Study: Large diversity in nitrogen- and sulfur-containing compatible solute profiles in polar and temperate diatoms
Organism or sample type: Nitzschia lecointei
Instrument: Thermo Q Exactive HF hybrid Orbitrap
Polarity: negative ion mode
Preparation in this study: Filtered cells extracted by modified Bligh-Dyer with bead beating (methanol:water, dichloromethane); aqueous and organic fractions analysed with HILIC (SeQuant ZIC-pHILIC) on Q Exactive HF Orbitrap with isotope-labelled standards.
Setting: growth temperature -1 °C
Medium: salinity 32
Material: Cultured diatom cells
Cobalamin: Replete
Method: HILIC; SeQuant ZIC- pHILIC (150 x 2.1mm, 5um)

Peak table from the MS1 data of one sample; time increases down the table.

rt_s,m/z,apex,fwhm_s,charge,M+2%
485,148.952,9.8e4,16,-,-
486,439.071,1.9e5,118,-,-
487,203.082,1.0e5,23,-,-
487,369.065,8.8e4,11,-,-
487,96.008,8.7e4,17,-,-
488,170.832,1.1e5,16,-,-
489,61.001,5.8e5,17,-,-
489,208.934,3.2e5,12,-,-
489,61.027,1.6e5,44,-,-
489,152.986,1.5e5,12,-,-
489,159.001,1.3e5,22,-,-
489,101.023,5.6e4,9,-,-
490,214.957,2.0e5,26,-,-
490,227.435,1.6e5,19,-,-
490,71.013,1.0e5,24,-,-
490,286.912,8.6e4,7,-,-
490,112.985,8.3e4,10,-,-
491,332.994,6.3e5,18,-,-
491,258.976,1.3e5,19,-,-
491,108.019,8.2e4,7,-,-
492,212.960,5.0e5,81,-,-
492,87.044,7.3e4,20,-,-
493,210.931,1.3e5,16,-,-
493,564.275,9.5e4,11,-,-
494,88.003,9.5e4,14,-,-
494,61.027,9.2e4,8,-,-
495,60.983,5.9e5,9,-,-
495,120.056,2.6e5,8,-,-
495,122.035,1.9e5,7,-,-
495,65.997,1.7e5,20,-,-
495,95.024,1.6e5,16,-,-
495,123.055,1.5e5,17,-,-
495,196.064,1.5e5,84,-,-
495,232.925,8.8e4,9,-,-
495,256.237,7.9e4,7,-,-
496,250.922,9.8e4,47,-,-
496,169.097,7.8e4,10,-,-
497,60.967,3.4e5,18,-,-
497,141.001,6.4e4,20,-,-
500,323.023,1.1e5,38,-,-
